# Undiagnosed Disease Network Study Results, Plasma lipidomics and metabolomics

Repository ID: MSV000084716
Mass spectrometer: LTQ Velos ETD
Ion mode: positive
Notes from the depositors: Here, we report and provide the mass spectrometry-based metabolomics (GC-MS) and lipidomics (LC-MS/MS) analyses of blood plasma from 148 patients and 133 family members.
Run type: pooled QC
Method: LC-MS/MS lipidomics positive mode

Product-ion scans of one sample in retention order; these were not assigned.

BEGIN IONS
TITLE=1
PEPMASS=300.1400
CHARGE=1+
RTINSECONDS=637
98.0612 6
123.0334 5
141.0928 6
147.0189 5
152.0896 6
163.1703 8
169.1689 4
187.1452 8
204.1531 4
212.2064 8
215.0537 3
230.1963 2
240.1013 37
241.0234 16
244.1767 5
255.1247 3
264.2356 3
265.2694 4
268.2744 10
282.2729 100
283.2484 87
284.0761 3
END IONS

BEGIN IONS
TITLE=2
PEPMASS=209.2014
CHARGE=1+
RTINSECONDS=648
113.0830 2
124.0421 2
125.1075 2
133.0935 3
135.0258 10
139.0766 21
149.0994 63
150.8898 10
153.0780 13
163.1880 10
167.0023 29
173.1652 11
177.2142 3
178.0303 2
182.2228 19
190.9855 100
END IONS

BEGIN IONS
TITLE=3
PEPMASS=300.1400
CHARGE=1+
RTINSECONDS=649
74.0173 3
82.0275 3
110.0890 5
137.9518 5
157.1446 7
161.8472 3
170.1278 5
179.0439 4
199.0858 4
212.2108 3
215.2462 3
224.2505 3
226.2064 5
241.1313 8
241.8940 10
243.1518 8
247.1024 3
254.2193 6
265.2222 9
269.1915 6
282.2419 100
283.2582 75
END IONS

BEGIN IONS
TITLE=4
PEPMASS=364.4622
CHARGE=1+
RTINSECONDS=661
88.1122 14
116.1453 14
123.1053 11
182.0030 12
185.0584 12
224.1153 12
247.2511 12
248.1758 10
265.1942 10
276.1813 22
277.2381 26
279.1253 24
304.1086 20
305.0878 29
306.2581 19
307.1263 11
308.1229 28
320.2795 15
329.1017 19
336.1893 13
346.1462 100
347.2270 65
END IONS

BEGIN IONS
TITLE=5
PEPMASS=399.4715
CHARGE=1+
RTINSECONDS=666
198.9601 16
255.0614 11
273.2070 3
296.2686 8
299.0741 84
300.0515 2
311.2989 14
312.2024 2
339.0908 4
341.1629 10
353.2433 4
358.3696 100
376.2896 6
381.2556 17
382.2266 3
END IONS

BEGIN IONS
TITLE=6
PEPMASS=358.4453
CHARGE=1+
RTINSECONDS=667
127.0431 6
128.0460 7
153.9023 19
197.1139 16
228.1606 98
238.2381 44
260.1059 30
264.2648 20
266.2932 6
272.9179 38
281.0946 15
283.3426 43
291.9848 35
296.3629 26
298.9848 11
300.2057 55
305.1657 15
312.2460 36
313.9595 9
325.1628 22
340.3743 100
341.2863 26
END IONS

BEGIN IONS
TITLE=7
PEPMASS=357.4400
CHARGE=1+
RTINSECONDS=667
356.1826 3
356.4333 12
357.1473 7
357.2868 1
357.3069 1
357.3474 1
357.4394 100
END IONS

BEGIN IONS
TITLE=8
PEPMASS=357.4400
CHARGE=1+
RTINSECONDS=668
137.0886 43
183.0860 20
197.2033 48
207.0820 25
209.1622 94
223.2276 31
225.2837 17
239.1780 26
248.8504 13
265.1577 26
269.2562 41
281.1407 32
283.2084 38
287.1954 21
293.2139 33
299.3608 69
310.3792 34
312.9445 26
325.3528 23
328.7319 17
339.3796 100
340.3397 34
END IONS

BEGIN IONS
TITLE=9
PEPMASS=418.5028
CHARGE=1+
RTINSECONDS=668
98.9759 2
180.1016 3
240.8818 2
357.4395 7
358.3320 3
376.4560 100
377.4593 61
END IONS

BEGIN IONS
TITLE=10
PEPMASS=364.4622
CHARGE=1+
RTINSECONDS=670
189.0868 13
193.0102 12
203.0779 22
208.9615 10
237.1627 18
277.2282 10
291.2253 13
292.1808 9
294.3429 11
301.0131 10
304.2125 9
305.0991 10
307.0260 16
307.9652 14
320.3332 11
322.1100 26
323.0163 13
332.0272 10
336.2369 15
346.2575 100
347.3336 46
355.7663 19
END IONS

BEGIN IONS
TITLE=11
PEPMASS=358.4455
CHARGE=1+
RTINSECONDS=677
88.1227 10
115.0065 12
123.0473 19
210.1089 10
227.1851 10
241.1757 11
258.1234 23
266.0736 15
270.0820 11
271.3162 17
280.2260 10
283.1087 10
296.2184 12
298.1746 46
299.0260 17
314.1325 18
323.2307 16
326.3509 11
338.0384 13
340.1803 100
341.1617 57
349.2574 21
END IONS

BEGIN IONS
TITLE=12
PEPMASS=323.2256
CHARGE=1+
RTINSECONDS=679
123.0873 10
141.1648 8
166.9235 12
168.1998 18
169.0942 10
182.2196 10
207.0668 12
208.1920 15
209.0706 22
217.0937 10
235.1760 14
249.1703 8
262.2199 9
263.1012 17
265.1578 11
277.3171 19
281.2164 13
287.3274 20
291.2950 18
295.3030 12
305.2066 100
306.1937 13
END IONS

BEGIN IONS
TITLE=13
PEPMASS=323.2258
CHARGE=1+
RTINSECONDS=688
95.0640 7
125.1355 6
165.0044 6
168.1795 18
169.1585 8
191.1236 9
211.1387 7
223.1963 7
225.2082 7
235.2519 8
237.1306 8
249.1652 9
262.0126 11
263.1742 16
265.1665 18
267.2004 7
277.2265 10
281.2952 9
287.3184 12
295.2299 7
305.1934 100
306.3240 10
END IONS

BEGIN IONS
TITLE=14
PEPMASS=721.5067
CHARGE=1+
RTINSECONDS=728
96.9961 9
112.9879 8
138.8522 9
176.9781 11
184.0737 100
231.0530 10
318.7524 8
337.3171 9
341.6555 10
351.9043 10
357.3244 9
371.1638 18
400.8925 10
454.4527 10
514.0709 9
615.5984 11
639.4364 13
END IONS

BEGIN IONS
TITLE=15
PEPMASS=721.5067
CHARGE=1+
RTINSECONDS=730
184.0070 21
353.1390 20
437.1065 23
550.1422 18
601.3596 44
606.5044 41
619.4601 28
623.5114 51
630.6947 19
636.0952 60
636.9305 36
639.2853 21
647.4622 29
659.6967 44
661.5708 57
662.4547 77
663.4455 59
685.3888 35
689.2997 27
702.4327 40
703.4334 100
704.4397 43
END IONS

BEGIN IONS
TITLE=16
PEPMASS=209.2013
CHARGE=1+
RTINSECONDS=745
100.1252 3
111.1052 3
123.1312 3
138.0088 2
139.1303 10
144.9028 4
148.9606 28
151.0859 15
153.0861 5
163.1386 4
164.0942 6
167.0140 39
168.0580 5
182.1767 24
191.1687 100
192.1979 5
END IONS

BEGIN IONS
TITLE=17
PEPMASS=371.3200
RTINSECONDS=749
110.8904 8
128.9289 42
132.9495 3
146.9297 35
241.0158 34
259.0605 100
268.2521 3
313.1685 3
353.2114 6
354.2861 3
355.0771 4
END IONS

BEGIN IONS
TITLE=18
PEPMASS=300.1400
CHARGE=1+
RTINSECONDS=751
74.0542 4
76.0445 3
103.0190 4
115.0834 4
157.1016 4
170.2076 3
172.1705 6
199.2151 6
213.1181 4
215.7884 3
240.0603 19
241.1824 33
246.8557 4
254.3152 9
257.2520 10
258.2659 10
264.1879 7
265.2285 11
268.2203 5
272.2974 13
282.2261 69
283.2387 100
END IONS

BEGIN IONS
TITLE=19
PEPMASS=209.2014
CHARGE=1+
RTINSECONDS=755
85.0295 2
100.0695 8
123.1116 13
133.0802 2
135.0600 3
139.0817 13
140.1687 3
148.9032 45
151.1720 5
152.1198 6
153.1639 3
163.1962 10
165.9205 3
167.0021 27
177.1255 5
182.2122 21
190.9627 100
END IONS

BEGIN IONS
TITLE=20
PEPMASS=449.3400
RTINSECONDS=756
123.0639 8
153.1153 7
177.1370 6
284.9320 9
287.2087 5
290.1067 10
309.1735 7
317.3310 8
344.1225 5
349.0261 5
361.2312 19
364.3264 6
373.1880 5
389.2560 14
391.2161 8
393.2950 7
408.3857 5
413.3017 17
430.5253 8
431.3834 100
432.3948 15
438.4375 6
END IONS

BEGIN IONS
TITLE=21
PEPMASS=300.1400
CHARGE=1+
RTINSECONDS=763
81.0129 4
88.0831 13
99.0262 2
112.1102 3
138.0159 4
180.9240 2
200.1278 3
212.2524 8
213.0329 2
214.8679 4
216.9595 2
223.1455 5
240.0193 15
241.1904 6
242.1410 8
259.0679 9
268.0884 6
269.2362 2
272.3183 12
279.8015 5
282.2675 81
283.2780 100
END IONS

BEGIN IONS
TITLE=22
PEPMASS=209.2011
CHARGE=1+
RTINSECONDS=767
95.0755 7
100.0201 5
121.0512 7
139.1170 17
148.9840 58
151.0268 3
153.0533 4
162.9969 3
165.0014 2
166.1810 3
167.0487 32
172.9829 11
177.1073 8
180.0477 3
181.0459 4
182.1405 20
191.0393 100
192.0969 5
END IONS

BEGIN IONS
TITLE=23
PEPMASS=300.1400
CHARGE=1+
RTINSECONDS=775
113.9244 3
125.0881 4
126.1159 4
130.0249 8
139.9748 7
153.0708 6
154.1317 11
166.1362 9
168.9422 5
196.2170 5
200.0738 9
213.2043 6
214.1104 4
227.9919 4
240.2032 16
241.2080 13
242.0972 11
253.1411 5
259.2506 14
265.2574 5
282.2236 100
283.1345 90
END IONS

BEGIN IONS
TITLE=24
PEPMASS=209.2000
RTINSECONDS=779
57.0879 2
95.1238 4
100.0900 4
135.1019 6
137.1337 6
138.9267 5
148.9722 57
150.9825 9
152.0254 10
153.0592 8
163.1223 11
166.8757 29
168.0085 4
173.1562 3
177.1905 11
182.1422 28
191.0439 100
192.2210 5
END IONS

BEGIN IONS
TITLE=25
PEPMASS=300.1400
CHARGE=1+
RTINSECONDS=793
88.1030 10
91.0508 9
109.0826 6
124.0586 5
132.1713 9
142.0088 4
200.0450 6
203.1770 6
212.2329 4
223.0847 7
230.1151 7
240.2522 10
240.9743 4
242.1851 9
254.1805 4
256.2360 14
257.9236 11
264.2564 10
268.3384 10
281.2902 17
282.2583 100
283.2413 96
END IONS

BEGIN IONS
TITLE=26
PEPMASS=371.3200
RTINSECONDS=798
110.9624 8
128.9156 46
132.9920 4
146.9521 28
177.0097 3
241.0570 28
259.0960 100
268.3330 5
283.1641 3
311.1725 2
313.1668 4
353.2127 7
354.2525 2
355.1143 5
END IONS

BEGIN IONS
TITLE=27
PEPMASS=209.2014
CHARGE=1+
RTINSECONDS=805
100.1083 3
112.9726 2
123.1015 6
128.1498 3
135.1626 6
138.0912 3
139.0279 4
148.9554 91
151.1055 4
153.0541 4
163.1509 2
166.1940 9
167.0325 47
167.9858 6
177.0807 5
182.1961 30
191.0320 100
202.0410 2
END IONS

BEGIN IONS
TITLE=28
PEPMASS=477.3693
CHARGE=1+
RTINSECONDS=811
125.0609 6
193.1312 9
197.1181 6
211.0570 5
271.2178 6
329.2627 7
335.1869 6
343.2357 8
357.0983 6
359.0921 9
389.3317 5
403.2124 22
414.2079 6
417.0131 21
418.0175 6
419.2902 24
421.3170 13
441.2501 10
445.2838 9
459.4173 49
460.2596 100
469.0747 6
END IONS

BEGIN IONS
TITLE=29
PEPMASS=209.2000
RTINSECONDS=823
85.0927 4
95.0339 2
98.9771 8
100.0884 5
101.1087 4
121.0304 3
135.0770 3
139.0967 15
148.9661 62
150.0355 4
151.0405 11
153.1167 7
166.0412 11
167.0471 35
177.1374 3
182.1960 17
191.0959 100
192.0708 3
END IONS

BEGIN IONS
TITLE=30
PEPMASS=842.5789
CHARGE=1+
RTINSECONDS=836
228.0155 15
397.2596 8
530.1762 10
532.1343 14
620.2269 12
624.0327 14
656.4974 12
659.6873 9
695.3870 13
715.2681 11
729.4315 11
757.3246 48
779.3505 13
781.7291 38
782.5753 25
784.4507 19
798.6643 9
799.7065 14
810.5215 8
821.0699 20
824.4305 100
825.3911 32
END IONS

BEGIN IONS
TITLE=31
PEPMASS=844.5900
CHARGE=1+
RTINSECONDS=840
184.0230 19
255.2063 16
501.3336 26
502.5850 30
520.3093 17
561.6235 15
584.3619 19
626.2411 47
756.5126 29
758.0095 19
759.1777 31
760.4490 15
769.3693 18
783.6716 22
784.5546 23
785.4619 100
786.4370 28
787.2972 16
788.2990 68
825.9382 37
826.6684 94
827.5795 25
END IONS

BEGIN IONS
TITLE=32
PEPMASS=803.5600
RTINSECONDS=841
203.0133 7
204.0135 6
219.0524 100
220.0464 74
221.0497 15
561.1822 2
729.1564 3
730.3172 8
784.7568 5
786.1608 37
END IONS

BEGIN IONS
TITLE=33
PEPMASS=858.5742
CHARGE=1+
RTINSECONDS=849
478.2855 19
560.0748 21
584.7705 19
588.4864 30
640.3276 29
669.6419 21
713.4250 17
722.0678 45
729.4707 15
773.3713 64
774.2249 86
798.6763 51
799.5012 17
800.3595 18
801.4341 17
814.1669 23
822.6043 30
823.6068 30
826.6548 32
828.5105 17
840.5061 100
841.3654 44
END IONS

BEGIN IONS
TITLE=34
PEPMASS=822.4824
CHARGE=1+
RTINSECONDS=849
101.1364 2
184.0734 45
203.1889 2
219.1682 2
239.1823 2
243.2887 2
294.1145 2
361.2488 2
385.3131 2
548.2700 4
604.3231 4
633.9913 2
639.4940 6
686.2093 2
764.7632 2
766.4390 15
804.2356 2
809.1174 2
822.4853 100
END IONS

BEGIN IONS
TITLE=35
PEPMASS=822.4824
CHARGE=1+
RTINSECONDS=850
184.0191 8
386.0957 4
503.1729 5
523.1503 5
604.1949 27
613.4423 7
639.4366 4
679.3516 4
689.4209 4
728.6459 7
737.2237 28
738.0367 4
740.1799 4
758.9363 6
762.3172 9
763.4084 43
764.3860 9
766.3054 41
778.3618 7
792.6819 5
804.4150 100
805.5020 9
END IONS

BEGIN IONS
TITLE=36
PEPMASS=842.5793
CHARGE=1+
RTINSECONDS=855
184.1519 15
340.2623 12
411.2714 12
657.7937 13
688.5069 10
696.4258 11
697.8073 10
706.0977 10
722.6035 10
744.3434 14
755.3005 12
757.4189 100
758.2422 29
768.7960 13
782.0845 15
783.4052 31
784.3885 20
786.3434 11
798.9931 14
806.3884 10
824.2530 31
825.2439 35
END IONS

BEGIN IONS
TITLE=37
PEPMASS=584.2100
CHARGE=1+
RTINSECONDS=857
237.0794 100
238.0799 33
239.0762 53
311.0980 6
312.0992 2
313.0958 6
END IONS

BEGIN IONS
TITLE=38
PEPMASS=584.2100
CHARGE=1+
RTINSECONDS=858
237.0107 20
238.0646 7
239.0229 13
311.0544 3
313.0623 3
371.1320 5
373.0193 5
535.0087 100
567.3551 5
END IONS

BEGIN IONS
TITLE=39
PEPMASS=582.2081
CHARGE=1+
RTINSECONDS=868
237.0703 54
283.2580 7
310.9444 6
355.0866 5
371.1230 11
416.1153 7
479.3577 7
480.3128 4
495.2607 5
497.0380 12
519.0047 9
522.0319 26
523.5796 4
524.4800 20
532.9377 100
536.4758 5
546.4584 10
547.3507 4
563.3083 24
564.2742 46
565.3636 26
573.7247 5
END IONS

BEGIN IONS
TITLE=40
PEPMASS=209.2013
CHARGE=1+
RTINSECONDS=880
95.1220 2
100.0217 22
107.0507 3
109.0817 3
121.1266 9
124.1221 7
127.1070 3
134.8354 2
137.1646 7
139.0680 18
148.9947 80
149.9514 3
151.0909 7
153.1582 14
162.8701 15
167.1092 41
167.9749 3
182.1884 29
191.1087 100
191.9857 5
END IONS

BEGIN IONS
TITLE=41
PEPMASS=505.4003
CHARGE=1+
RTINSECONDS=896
271.1909 5
297.2965 4
323.2530 4
351.3198 8
366.3530 4
370.8197 9
375.2762 4
387.2834 4
417.1583 9
420.2090 6
421.0042 9
431.1014 6
438.4562 5
445.1478 10
447.1807 5
473.2406 6
486.5148 11
487.3499 48
488.2785 23
488.9260 8
496.7080 100
497.3628 23
END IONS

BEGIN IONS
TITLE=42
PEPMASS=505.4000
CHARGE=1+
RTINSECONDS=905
209.0840 7
282.9643 12
285.1299 4
297.1276 4
299.0186 4
309.1901 5
325.0401 5
333.2598 4
357.4195 5
389.3384 5
417.1901 6
419.8654 5
431.2214 9
445.2515 6
447.1571 11
469.3443 11
471.2115 8
487.1784 52
488.3184 9
496.7463 100
497.4220 19
505.4042 22
END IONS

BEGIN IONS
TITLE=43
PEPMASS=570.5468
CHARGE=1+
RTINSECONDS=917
121.0826 5
135.0512 6
137.1677 6
149.1600 4
151.1293 3
163.0455 3
172.2163 3
225.1928 40
226.2256 3
253.3134 3
254.2759 23
272.2589 100
283.3276 4
328.3324 16
371.1830 26
496.4984 13
510.2680 3
512.3011 7
514.3834 4
527.4300 3
552.5740 7
553.4341 25
END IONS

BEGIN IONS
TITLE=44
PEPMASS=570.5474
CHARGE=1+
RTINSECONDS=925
120.9985 4
123.0000 6
125.0728 3
134.9635 11
137.0687 6
149.0110 7
151.0733 4
153.0180 3
158.0620 4
163.0670 4
172.1803 4
207.1778 5
225.1081 55
254.1784 21
271.3303 10
272.2016 100
328.2451 17
371.1793 9
496.3454 16
514.5317 3
552.2708 4
553.3240 9
END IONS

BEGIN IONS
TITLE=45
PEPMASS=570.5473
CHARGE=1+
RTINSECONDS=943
120.9934 3
123.1053 4
134.9931 10
137.0591 5
149.0396 7
151.0239 3
153.0998 3
158.1756 3
163.1740 3
172.1935 3
207.1379 4
225.0812 45
254.1997 24
271.2523 6
272.2060 100
273.0319 3
328.2951 13
371.1900 3
496.4986 13
514.2931 7
552.3800 2
553.3495 2
END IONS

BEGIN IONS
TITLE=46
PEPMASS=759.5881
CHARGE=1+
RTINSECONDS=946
184.0061 100
185.1292 23
281.0220 21
355.0118 16
429.2789 17
502.9632 30
504.0815 16
618.4992 41
627.3288 15
645.5710 15
673.7608 30
698.8671 21
699.5841 19
700.4230 64
701.3895 75
715.5705 14
722.9257 15
727.5075 20
729.5626 23
741.5306 59
742.5505 28
748.0639 15
END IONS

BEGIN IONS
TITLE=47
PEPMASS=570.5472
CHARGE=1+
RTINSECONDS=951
121.0516 3
123.0421 5
125.0714 3
135.0589 9
137.0565 4
149.0196 7
151.1556 4
153.0176 3
158.2019 3
163.1714 3
165.2092 2
172.2121 4
207.0727 5
225.1915 46
254.2910 21
271.2629 11
272.3085 100
328.3644 14
496.5236 14
514.5703 2
570.5464 37
END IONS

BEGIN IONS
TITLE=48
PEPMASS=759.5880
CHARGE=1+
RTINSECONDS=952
184.0294 100
184.9865 14
221.1102 10
280.9350 18
430.1877 10
502.5812 20
503.4792 10
570.5410 30
572.5008 10
576.3937 19
607.5770 14
618.4534 28
619.2792 25
621.2987 12
697.5486 18
699.3081 28
700.3958 60
701.4396 56
727.3791 13
729.4255 42
741.5421 31
742.5471 38
END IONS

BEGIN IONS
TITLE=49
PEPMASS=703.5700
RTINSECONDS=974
183.9972 100
185.0083 24
186.0013 8
684.5303 6
685.5406 10
END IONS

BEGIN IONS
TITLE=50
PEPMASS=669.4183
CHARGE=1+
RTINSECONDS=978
169.1479 3
239.2260 3
311.1390 3
350.2760 3
370.2562 3
412.3860 4
423.2912 4
490.4075 3
544.5274 4
545.4324 17
547.8677 3
551.3022 3
567.7382 3
580.0164 3
581.3790 8
593.5896 3
609.5322 6
611.3513 100
613.1818 10
637.5858 6
651.4681 35
652.4016 15
END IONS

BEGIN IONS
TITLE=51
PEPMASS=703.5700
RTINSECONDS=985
183.9971 100
184.9933 28
185.9930 9
684.4568 5
685.4898 12
END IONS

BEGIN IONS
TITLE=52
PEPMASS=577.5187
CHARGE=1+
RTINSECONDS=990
120.9752 4
123.0327 9
135.0122 10
137.0411 9
149.0711 9
150.9776 8
153.0598 4
163.1073 7
165.0731 6
221.1360 5
237.1870 14
239.1945 43
247.2450 23
265.2386 100
266.1917 3
267.3269 6
321.3428 17
503.4417 17
521.4786 4
559.5638 11
560.3496 3
577.5269 57
END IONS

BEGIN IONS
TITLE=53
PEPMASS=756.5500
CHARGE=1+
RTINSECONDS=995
183.9828 100
184.9865 28
185.9573 7
570.4621 4
571.4720 24
615.4760 12
620.8895 2
738.5262 2
END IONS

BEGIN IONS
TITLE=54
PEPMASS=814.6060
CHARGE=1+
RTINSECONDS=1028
104.1068 4
129.0439 3
146.9820 35
176.0729 3
184.0735 70
269.8558 2
334.1476 3
369.2160 3
375.1617 3
392.1318 3
502.3359 5
504.2404 13
504.7426 4
513.2427 5
543.1267 3
577.1284 3
586.4202 3
609.4878 22
631.4696 100
715.0657 2
755.4614 11
796.5817 4
END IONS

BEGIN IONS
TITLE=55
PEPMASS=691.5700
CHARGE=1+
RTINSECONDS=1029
124.9998 4
184.0735 100
185.0771 28
186.0778 12
END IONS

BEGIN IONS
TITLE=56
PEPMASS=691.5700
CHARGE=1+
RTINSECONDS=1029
183.9778 100
184.9783 28
185.9945 11
566.4204 2
672.5154 5
673.4685 9
END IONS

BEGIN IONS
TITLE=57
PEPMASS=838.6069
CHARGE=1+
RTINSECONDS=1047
476.3214 7
478.3679 7
500.2216 16
502.2238 27
524.2557 7
558.2405 20
582.3857 12
584.3006 8
610.2518 7
653.5002 39
697.4701 6
735.5283 6
753.4590 12
775.6498 7
778.4484 100
779.4286 30
780.4827 74
791.4126 10
804.7043 5
806.5879 26
820.5675 15
830.3501 6
END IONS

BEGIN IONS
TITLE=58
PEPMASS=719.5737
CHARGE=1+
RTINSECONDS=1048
183.9605 100
595.4040 17
701.4664 19
END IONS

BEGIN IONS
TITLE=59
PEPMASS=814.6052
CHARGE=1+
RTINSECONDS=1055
95.0854 4
104.1070 8
125.0001 8
132.8293 3
163.0155 4
181.0255 3
184.0733 100
223.7950 3
225.9128 3
319.1920 5
502.3293 73
503.3324 27
504.3414 13
505.3521 6
524.3133 13
525.3132 7
526.3257 12
599.5024 9
627.1801 4
664.2849 4
786.4567 4
796.5843 5
END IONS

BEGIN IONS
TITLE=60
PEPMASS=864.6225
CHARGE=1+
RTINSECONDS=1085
520.3660 8
521.4084 8
522.4330 10
806.4301 100
846.4637 47
END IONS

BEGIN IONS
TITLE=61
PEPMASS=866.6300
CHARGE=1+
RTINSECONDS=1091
806.5092 2
807.6213 12
808.5741 100
828.5662 24
829.5851 5
848.6974 12
END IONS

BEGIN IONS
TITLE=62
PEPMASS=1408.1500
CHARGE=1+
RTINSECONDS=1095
685.5154 3
686.5273 4
703.5673 97
704.5022 100
705.4469 22
717.5017 4
718.5059 4
886.5471 52
887.5293 71
888.5133 19
END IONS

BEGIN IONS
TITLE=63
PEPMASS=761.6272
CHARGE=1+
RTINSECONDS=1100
95.0823 3
104.1069 3
114.0960 3
125.0004 5
184.0734 100
185.0786 5
194.8516 3
196.2290 3
291.0887 3
316.6741 3
395.8927 3
420.4988 3
420.8214 3
444.2170 11
462.8038 4
478.3355 5
502.3221 4
520.5155 5
526.3278 9
578.5656 19
682.4471 7
702.5607 7
END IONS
